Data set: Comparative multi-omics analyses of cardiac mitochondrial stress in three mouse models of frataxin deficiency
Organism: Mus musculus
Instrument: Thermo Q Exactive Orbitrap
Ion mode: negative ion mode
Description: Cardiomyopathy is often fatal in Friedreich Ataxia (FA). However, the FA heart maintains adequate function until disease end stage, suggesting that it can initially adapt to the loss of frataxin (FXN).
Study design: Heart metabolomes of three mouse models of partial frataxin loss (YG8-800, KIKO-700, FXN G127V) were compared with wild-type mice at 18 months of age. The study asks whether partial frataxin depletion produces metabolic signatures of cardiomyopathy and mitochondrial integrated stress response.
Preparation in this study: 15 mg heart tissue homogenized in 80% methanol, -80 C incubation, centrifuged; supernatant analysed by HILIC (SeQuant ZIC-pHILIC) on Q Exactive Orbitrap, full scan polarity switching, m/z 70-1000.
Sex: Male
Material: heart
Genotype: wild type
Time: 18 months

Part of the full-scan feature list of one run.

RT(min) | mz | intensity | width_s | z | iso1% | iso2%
16.72 | 176.980 | 1.4e4 | 19 | - | - | -
16.74 | 137.044 | 2.0e4 | 100 | - | - | -
16.74 | 193.050 | 1.4e4 | 51 | - | - | -
16.74 | 161.913 | 1.3e4 | 34 | - | - | -
16.76 | 158.939 | 1.4e4 | 24 | - | - | -
16.78 | 270.102 | 6.2e4 | 285 | - | - | -
16.78 | 192.958 | 2.2e4 | 172 | - | - | -
16.78 | 196.984 | 2.0e4 | 35 | - | - | -
16.78 | 140.072 | 1.8e4 | 78 | - | - | -
16.78 | 119.025 | 1.8e4 | 20 | - | - | -
16.81 | 144.992 | 1.6e4 | 145 | - | - | -
16.83 | 115.023 | 2.0e4 | 241 | - | - | -
16.83 | 374.961 | 1.5e4 | 35 | - | - | -
16.85 | 256.991 | 5.3e4 | 107 | - | - | -
16.85 | 292.958 | 4.6e4 | 76 | - | - | -
16.85 | 298.931 | 2.1e4 | 72 | - | - | -
16.85 | 394.906 | 2.0e4 | 70 | - | - | -
16.85 | 260.963 | 1.5e4 | 39 | - | - | -
16.87 | 291.027 | 5.1e4 | 298 | - | - | -
16.87 | 177.048 | 3.4e4 | 120 | - | - | -
16.87 | 128.040 | 2.3e4 | 72 | - | - | -
16.87 | 164.028 | 1.4e4 | 76 | - | - | -
16.90 | 108.045 | 7.0e4 | 393 | - | - | -
16.90 | 273.883 | 2.1e4 | 59 | - | - | -
16.90 | 117.024 | 1.4e4 | 100 | - | - | -
16.92 | 89.046 | 1.5e4 | 15 | - | - | -
16.92 | 199.134 | 1.4e4 | 90 | - | - | -
16.94 | 299.007 | 6.1e4 | 76 | - | - | -
16.94 | 164.998 | 3.5e4 | 90 | - | - | -
16.94 | 406.902 | 2.2e4 | 94 | - | - | -
16.94 | 201.077 | 1.5e4 | 23 | - | - | -
16.94 | 193.062 | 1.4e4 | 38 | - | - | -
16.96 | 174.992 | 6.7e4 | 257 | - | - | -
16.96 | 164.957 | 1.4e4 | 63 | - | - | -
16.96 | 184.938 | 1.4e4 | 28 | - | - | -
16.98 | 218.006 | 3.3e4 | 267 | - | - | -
16.98 | 198.077 | 1.5e4 | 104 | - | - | -
16.98 | 128.072 | 1.3e4 | 31 | - | - | -
17.01 | 214.981 | 3.7e4 | 95 | - | - | -
17.01 | 130.061 | 2.4e4 | 290 | - | - | -
17.01 | 119.025 | 1.6e4 | 13 | - | - | -
17.01 | 146.013 | 1.5e4 | 42 | - | - | -
17.01 | 203.046 | 1.4e4 | 21 | - | - | -
17.01 | 125.061 | 1.4e4 | 47 | - | - | -
17.03 | 222.028 | 4.2e4 | 148 | - | - | -
17.03 | 123.028 | 3.0e4 | 330 | - | - | -
17.03 | 180.017 | 2.4e4 | 164 | - | - | -
17.03 | 276.941 | 1.8e4 | 72 | - | - | -
17.03 | 145.025 | 1.6e4 | 13 | - | - | -
17.05 | 334.969 | 1.8e4 | 82 | - | - | -
17.07 | 200.961 | 1.3e4 | 13 | - | - | -
17.10 | 128.018 | 2.1e4 | 255 | - | - | -
17.12 | 195.906 | 1.5e5 | 76 | 1 | 10 | -
17.12 | 132.900 | 7.4e4 | 64 | - | - | -
17.12 | 137.892 | 4.9e4 | 68 | - | - | -
17.12 | 112.988 | 2.8e4 | 11 | - | - | -
17.12 | 188.035 | 2.1e4 | 279 | - | - | -
17.12 | 206.010 | 1.8e4 | 7 | - | - | -
17.12 | 128.040 | 1.7e4 | 36 | - | - | -
17.12 | 138.890 | 1.5e4 | 36 | - | - | -
17.12 | 174.019 | 1.4e4 | 105 | - | - | -
17.14 | 241.217 | 1.7e4 | 168 | - | - | -
17.14 | 113.027 | 1.4e4 | 52 | - | - | -
17.16 | 156.001 | 1.7e4 | 109 | - | - | -
17.16 | 158.939 | 1.6e4 | 35 | - | - | -
17.19 | 162.077 | 1.9e4 | 148 | - | - | -
17.21 | 114.934 | 7.4e4 | 72 | - | - | -
17.21 | 110.044 | 2.2e4 | 176 | - | - | -
17.21 | 119.025 | 1.6e4 | 11 | - | - | -
17.23 | 177.032 | 3.5e4 | 27 | - | - | -
17.23 | 219.007 | 1.7e4 | 50 | - | - | -
17.25 | 381.009 | 3.3e4 | 62 | - | - | -
17.25 | 365.032 | 2.6e4 | 50 | - | - | -
17.25 | 190.026 | 1.9e4 | 56 | - | - | -
17.25 | 434.928 | 1.6e4 | 42 | - | - | -
17.28 | 391.021 | 5.6e4 | 353 | - | - | -
17.28 | 166.054 | 1.7e4 | 171 | - | - | -
17.28 | 136.015 | 1.4e4 | 8 | - | - | -
17.30 | 263.035 | 8.0e4 | 163 | - | - | -
17.30 | 94.030 | 7.3e4 | 414 | - | - | -
17.30 | 145.041 | 2.4e4 | 284 | - | - | -
17.30 | 358.943 | 1.7e4 | 59 | - | - | -
17.32 | 118.969 | 4.8e4 | 52 | - | - | -
17.32 | 118.927 | 4.5e4 | 71 | - | - | -
17.32 | 206.010 | 1.5e4 | 12 | - | - | -
17.32 | 201.077 | 1.4e4 | 24 | - | - | -
17.34 | 149.061 | 6.0e4 | 362 | - | - | -
17.34 | 152.046 | 3.7e4 | 16 | - | - | -
17.34 | 153.056 | 2.3e4 | 284 | - | - | -
17.34 | 463.012 | 1.9e4 | 48 | - | - | -
17.34 | 234.098 | 1.8e4 | 12 | - | - | -
17.37 | 180.030 | 3.5e4 | 328 | - | - | -
17.37 | 138.028 | 2.5e4 | 157 | - | - | -
17.37 | 114.030 | 2.0e4 | 11 | - | - | -
17.37 | 99.028 | 1.4e4 | 27 | - | - | -
17.39 | 89.027 | 3.2e4 | 26 | - | - | -
17.39 | 157.025 | 1.6e4 | 176 | - | - | -
17.41 | 177.034 | 2.4e4 | 14 | - | - | -
17.41 | 150.001 | 2.3e4 | 26 | - | - | -
17.41 | 170.082 | 1.7e4 | 22 | - | - | -
